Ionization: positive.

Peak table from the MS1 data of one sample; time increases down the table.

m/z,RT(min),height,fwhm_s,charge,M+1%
762.475,14.89,4.1e1,4,-,-
502.423,14.90,8.0e1,3,-,-
511.494,14.90,4.7e1,17,-,-
610.616,14.90,4.7e1,5,-,-
526.424,14.91,1.1e2,7,-,-
436.380,14.91,6.8e1,9,-,-
608.597,14.91,6.7e1,13,-,-
563.520,14.91,5.5e1,13,-,-
581.411,14.91,5.2e1,5,-,-
624.633,14.91,4.6e1,5,-,-
650.635,14.91,4.1e1,5,-,-
637.603,14.91,4.1e1,7,-,-
557.458,14.91,3.9e1,3,-,-
596.605,14.91,3.8e1,3,-,-
528.410,14.92,1.2e2,4,-,-
469.450,14.92,7.3e1,12,-,-
554.545,14.92,7.2e1,9,-,-
581.421,14.92,6.2e1,5,-,-
115.966,14.92,4.3e1,15,-,-
241.885,14.92,4.0e1,5,-,-
446.359,14.92,4.0e1,4,-,-
594.568,14.93,7.2e1,4,-,-
582.585,14.93,4.5e1,6,-,-
672.497,14.93,3.7e1,5,-,-
284.907,14.93,7.8e1,5,-,-
442.433,14.93,7.3e1,10,-,-
604.558,14.93,7.0e1,3,-,-
426.404,14.93,6.3e1,11,-,-
790.557,14.93,4.4e1,10,-,-
609.258,14.93,4.2e1,5,-,-
488.415,14.94,7.7e1,4,-,-
335.270,14.94,5.9e1,5,-,-
579.556,14.94,5.8e1,11,-,-
421.346,14.94,4.8e1,7,-,-
525.504,14.94,4.5e1,6,-,-
530.457,14.95,9.3e1,17,-,-
505.443,14.95,7.5e1,9,-,-
544.475,14.95,7.3e1,11,-,-
584.483,14.95,7.2e1,8,1,55
511.487,14.95,6.5e1,3,-,-
423.344,14.95,6.0e1,8,-,-
840.505,14.95,3.8e1,4,-,-
703.513,14.95,3.7e1,8,-,-
495.458,14.96,9.6e1,5,-,-
778.497,14.96,5.6e1,7,-,-
656.573,14.96,5.2e1,5,-,-
593.574,14.96,4.3e1,3,-,-
617.558,14.96,4.1e1,5,-,-
658.611,14.96,4.0e1,6,-,-
616.553,14.97,5.8e1,9,-,-
451.392,14.97,5.1e1,3,-,-
650.624,14.97,4.6e1,5,-,-
644.466,14.97,3.9e1,5,-,-
410.347,14.98,8.9e1,26,-,-
502.432,14.98,8.2e1,9,-,-
529.421,14.98,7.4e1,12,-,-
426.397,14.98,6.3e1,18,-,-
561.498,14.98,5.5e1,10,-,-
439.390,14.98,4.9e1,8,-,-
678.661,14.98,3.6e1,5,-,-
530.462,14.98,9.8e1,5,-,-
491.432,14.98,7.8e1,11,-,-
602.550,14.98,7.6e1,13,-,-
636.626,14.98,7.0e1,6,-,-
639.264,14.98,6.0e1,19,-,-
600.433,14.98,5.4e1,7,-,-
650.642,14.98,4.3e1,5,-,-
154.976,14.98,3.9e1,3,-,-
635.603,14.98,3.9e1,8,-,-
464.414,14.99,1.2e2,45,-,-
526.422,14.99,1.1e2,8,-,-
442.428,14.99,8.1e1,14,-,-
366.315,14.99,6.7e1,23,-,-
577.534,14.99,5.5e1,3,-,-
610.607,14.99,5.2e1,5,-,-
286.904,14.99,4.7e1,4,-,-
779.491,14.99,4.4e1,9,-,-
441.420,14.99,3.7e1,5,-,-
578.552,15.00,1.2e2,16,-,-
586.484,15.00,9.2e1,5,-,-
453.408,15.00,9.0e1,34,-,-
450.393,15.00,8.7e1,4,-,-
540.536,15.00,6.9e1,10,-,-
581.565,15.00,5.4e1,11,-,-
463.396,15.00,5.3e1,26,-,-
605.566,15.00,5.1e1,8,-,-
410.353,15.01,9.2e1,18,-,-
512.512,15.01,6.3e1,4,-,-
115.967,15.01,6.0e1,5,-,-
582.582,15.01,5.8e1,4,-,-
526.528,15.01,5.7e1,7,-,-
660.618,15.01,4.3e1,7,-,-
149.025,15.01,3.9e1,11,-,-
761.467,15.02,1.1e2,8,1,53
637.256,15.02,8.0e1,5,-,-
525.509,15.02,6.0e1,5,-,-
607.576,15.02,5.2e1,14,-,-
599.431,15.03,1.0e2,9,-,-
653.238,15.03,7.9e1,4,-,-
491.435,15.03,7.3e1,5,-,-
549.505,15.03,7.1e1,11,-,-
646.611,15.03,6.1e1,15,-,-
462.396,15.04,8.0e1,15,-,-
609.266,15.04,4.7e1,5,-,-
435.363,15.04,4.5e1,5,-,-
447.362,15.04,4.2e1,14,-,-
991.528,15.04,3.8e1,2,-,-
440.417,15.04,1.0e2,9,-,-
622.618,15.04,8.2e1,3,-,-
467.432,15.04,7.9e1,4,-,-
535.496,15.04,7.6e1,4,-,-
669.244,15.04,7.0e1,7,-,-
545.469,15.04,6.3e1,8,-,-
577.526,15.04,6.2e1,3,-,-
575.514,15.04,6.0e1,7,-,-
593.563,15.04,5.7e1,5,-,-
687.244,15.04,5.4e1,9,-,-
241.883,15.04,5.1e1,4,-,-
636.246,15.04,5.0e1,8,-,-
541.416,15.04,4.9e1,4,-,-
676.166,15.04,4.6e1,5,-,-
449.386,15.04,4.2e1,3,-,-
397.328,15.04,3.9e1,3,-,-
489.335,15.04,3.6e1,6,-,-
530.454,15.05,1.1e2,4,-,-
702.517,15.05,8.5e1,9,-,-
632.591,15.05,8.0e1,6,-,-
744.468,15.05,6.4e1,6,-,-
513.398,15.05,4.8e1,4,-,-
625.273,15.05,4.1e1,5,-,-
440.354,15.06,1.1e2,14,-,-
410.348,15.06,1.0e2,11,-,-
594.581,15.06,9.7e1,6,-,-
493.451,15.06,9.2e1,10,-,-
634.605,15.06,7.0e1,7,-,-
401.284,15.06,6.3e1,11,-,-
817.419,15.06,5.7e1,9,-,-
591.548,15.06,5.5e1,7,-,-
554.436,15.06,5.1e1,10,-,-
443.336,15.06,4.4e1,5,-,-
394.337,15.06,4.4e1,4,-,-
453.779,15.06,4.2e1,9,-,-
256.914,15.06,3.9e1,11,-,-
291.250,15.06,3.7e1,3,-,-
1244.533,15.06,3.6e1,6,-,-
580.562,15.07,1.2e2,12,-,-
498.392,15.07,8.2e1,51,-,-
512.402,15.07,6.8e1,27,-,-
517.443,15.07,6.3e1,5,-,-
591.556,15.07,5.9e1,4,-,-
451.386,15.07,5.6e1,7,-,-
141.960,15.07,5.4e1,12,-,-
421.350,15.07,5.3e1,6,-,-
635.240,15.07,5.2e1,5,-,-
412.384,15.07,4.3e1,15,-,-
760.551,15.07,3.9e1,5,-,-
282.278,15.08,1.5e2,4,-,-
481.446,15.08,1.0e2,20,-,-
622.611,15.08,9.9e1,3,-,-
568.549,15.08,7.9e1,4,-,-
511.496,15.08,7.6e1,4,-,-
547.499,15.08,7.2e1,5,-,-
648.617,15.08,6.9e1,9,-,-
465.416,15.08,6.6e1,4,-,-
762.482,15.08,6.4e1,3,-,-
474.395,15.08,6.0e1,8,-,-
409.195,15.08,5.9e1,8,-,-
619.246,15.08,5.2e1,10,-,-
607.587,15.08,5.1e1,6,-,-
158.963,15.08,3.9e1,6,-,-
635.227,15.08,3.8e1,11,-,-
801.452,15.09,1.4e2,9,1,64
1240.483,15.09,8.6e1,8,-,-
637.257,15.09,8.5e1,2,-,-
422.365,15.09,8.0e1,3,-,-
621.596,15.09,7.9e1,15,-,-
669.238,15.09,7.8e1,7,1,57
602.555,15.09,7.5e1,4,-,-
616.562,15.09,7.4e1,6,-,-
619.591,15.09,6.6e1,9,-,-
485.376,15.09,6.6e1,27,-,-
543.441,15.09,6.1e1,4,-,-
991.518,15.09,5.6e1,6,-,-
810.520,15.09,4.9e1,7,-,-
677.174,15.09,1.4e2,11,-,-
653.246,15.09,1.1e2,7,-,-
516.445,15.09,1.1e2,11,-,-
488.410,15.09,9.4e1,32,-,-
840.530,15.09,9.3e1,10,-,-
794.489,15.09,6.3e1,7,-,-
567.545,15.09,6.1e1,5,-,-
660.619,15.09,5.6e1,6,-,-
671.246,15.09,5.2e1,6,-,-
437.375,15.09,4.6e1,4,-,-
609.589,15.09,3.8e1,10,-,-
745.468,15.10,1.4e2,10,-,-
746.506,15.10,1.2e2,3,-,-
620.598,15.10,1.0e2,7,-,-
743.454,15.10,9.6e1,8,-,-
659.497,15.10,4.7e1,7,-,-
